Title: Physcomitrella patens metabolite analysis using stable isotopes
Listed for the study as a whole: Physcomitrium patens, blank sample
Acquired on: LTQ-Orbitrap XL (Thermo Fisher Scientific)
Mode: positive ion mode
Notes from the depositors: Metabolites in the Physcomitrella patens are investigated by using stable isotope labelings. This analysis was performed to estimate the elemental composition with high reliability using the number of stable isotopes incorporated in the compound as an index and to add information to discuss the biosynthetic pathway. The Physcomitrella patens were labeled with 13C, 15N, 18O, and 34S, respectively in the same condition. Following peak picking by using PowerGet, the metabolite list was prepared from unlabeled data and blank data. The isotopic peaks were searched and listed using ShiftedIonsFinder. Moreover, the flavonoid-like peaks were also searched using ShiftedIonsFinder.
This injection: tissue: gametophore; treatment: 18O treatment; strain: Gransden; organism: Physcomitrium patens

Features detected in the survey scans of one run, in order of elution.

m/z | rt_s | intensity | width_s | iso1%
666.434 | 2796 | 1.5e5 | 15 | 37
249.185 | 2796 | 3.3e4 | 15 | -
329.287 | 2796 | 2.7e4 | 474 | -
594.509 | 2799 | 8.1e4 | 154 | -
658.416 | 2804 | 3.6e4 | 17 | 50
399.251 | 2811 | 9.4e4 | 12 | 17
364.269 | 2811 | 9.3e4 | 12 | 19
828.539 | 2811 | 3.8e4 | 46 | 82
392.301 | 2811 | 3.8e4 | 15 | -
347.243 | 2811 | 3.4e4 | 12 | -
444.309 | 2811 | 2.5e4 | 12 | -
849.628 | 2813 | 9.0e4 | 99 | -
656.401 | 2813 | 4.5e4 | 44 | 34
986.678 | 2813 | 4.1e4 | 111 | 50
632.401 | 2813 | 4.0e4 | 24 | 41
682.541 | 2813 | 4.0e4 | 114 | -
674.439 | 2813 | 3.8e4 | 15 | 37
430.247 | 2813 | 3.0e4 | 115 | -
827.555 | 2813 | 2.8e4 | 176 | -
712.455 | 2821 | 3.0e4 | 14 | 33
823.603 | 2823 | 7.3e4 | 141 | -
303.232 | 2825 | 5.3e4 | 14 | 19
637.420 | 2825 | 3.0e4 | 37 | -
645.545 | 2825 | 2.1e4 | 119 | -
834.609 | 2828 | 9.2e4 | 97 | 58
498.400 | 2828 | 5.4e4 | 23 | 26
820.632 | 2830 | 2.4e4 | 16 | 50
850.631 | 2832 | 2.8e4 | 83 | -
887.636 | 2832 | 2.5e4 | 117 | -
820.618 | 2832 | 2.3e4 | 62 | 53
624.507 | 2832 | 2.2e4 | 117 | -
686.439 | 2835 | 1.7e5 | 11 | 44
338.277 | 2835 | 8.4e4 | 132 | -
841.523 | 2835 | 5.3e4 | 151 | -
429.247 | 2835 | 3.8e4 | 114 | -
361.274 | 2835 | 3.0e4 | 136 | -
1098.845 | 2835 | 2.4e4 | 119 | 40
622.408 | 2835 | 2.4e4 | 16 | -
785.556 | 2837 | 1.4e5 | 132 | 52
499.327 | 2837 | 4.0e4 | 106 | -
620.432 | 2839 | 1.2e5 | 16 | 43
618.429 | 2839 | 9.2e4 | 16 | 42
223.064 | 2839 | 8.4e4 | 416 | -
624.441 | 2839 | 5.3e4 | 16 | 42
873.620 | 2839 | 4.5e4 | 139 | -
587.423 | 2839 | 2.1e4 | 11 | -
550.280 | 2841 | 3.8e4 | 14 | 39
585.418 | 2841 | 3.0e4 | 14 | -
522.249 | 2841 | 2.9e4 | 9 | -
634.408 | 2846 | 7.0e4 | 16 | 42
584.424 | 2846 | 3.9e4 | 37 | -
636.424 | 2846 | 3.4e4 | 51 | -
617.420 | 2846 | 2.6e4 | 36 | -
862.604 | 2846 | 2.1e4 | 94 | -
623.504 | 2848 | 4.5e4 | 129 | -
538.149 | 2848 | 3.4e4 | 339 | -
756.481 | 2848 | 2.5e4 | 14 | 50
874.624 | 2848 | 2.5e4 | 144 | 41
842.526 | 2848 | 2.4e4 | 156 | 30
944.495 | 2848 | 2.4e4 | 144 | -
1097.842 | 2850 | 3.4e4 | 104 | -
312.326 | 2850 | 2.6e4 | 55 | -
698.448 | 2850 | 2.6e4 | 14 | -
430.749 | 2850 | 2.2e4 | 74 | -
338.330 | 2857 | 3.2e4 | 23 | -
309.242 | 2859 | 2.1e4 | 55 | -
607.384 | 2862 | 4.4e4 | 16 | 30
557.172 | 2862 | 3.9e4 | 295 | -
775.535 | 2862 | 3.9e4 | 52 | -
954.615 | 2864 | 1.6e5 | 52 | 54
613.483 | 2864 | 1.1e5 | 55 | -
614.486 | 2864 | 7.2e4 | 61 | -
625.395 | 2864 | 4.7e4 | 16 | 31
776.539 | 2864 | 3.3e4 | 57 | -
1141.905 | 2864 | 3.2e4 | 55 | -
520.138 | 2864 | 3.2e4 | 292 | -
665.387 | 2864 | 3.1e4 | 16 | 41
688.463 | 2864 | 3.1e4 | 18 | 29
820.564 | 2864 | 2.1e4 | 41 | -
313.227 | 2868 | 7.4e4 | 11 | 21
273.258 | 2868 | 3.7e4 | 32 | -
702.434 | 2868 | 2.7e4 | 14 | -
698.447 | 2871 | 6.6e4 | 11 | 37
663.410 | 2871 | 5.1e4 | 14 | 40
501.357 | 2871 | 4.9e4 | 14 | 29
321.315 | 2871 | 2.5e4 | 52 | 28
338.349 | 2873 | 5.1e4 | 55 | 20
338.332 | 2873 | 4.6e4 | 32 | 17
339.338 | 2873 | 2.3e4 | 20 | -
338.325 | 2873 | 2.2e4 | 32 | -
338.351 | 2875 | 4.4e4 | 30 | 24
338.357 | 2875 | 3.4e4 | 32 | -
799.586 | 2878 | 6.9e4 | 56 | -
675.676 | 2878 | 6.5e4 | 41 | 47
298.274 | 2878 | 6.5e4 | 14 | 16
1140.902 | 2878 | 4.8e4 | 52 | -
343.332 | 2878 | 3.1e4 | 14 | -
777.542 | 2878 | 2.2e4 | 59 | -
617.496 | 2880 | 3.6e4 | 67 | -
338.320 | 2880 | 2.2e4 | 21 | -
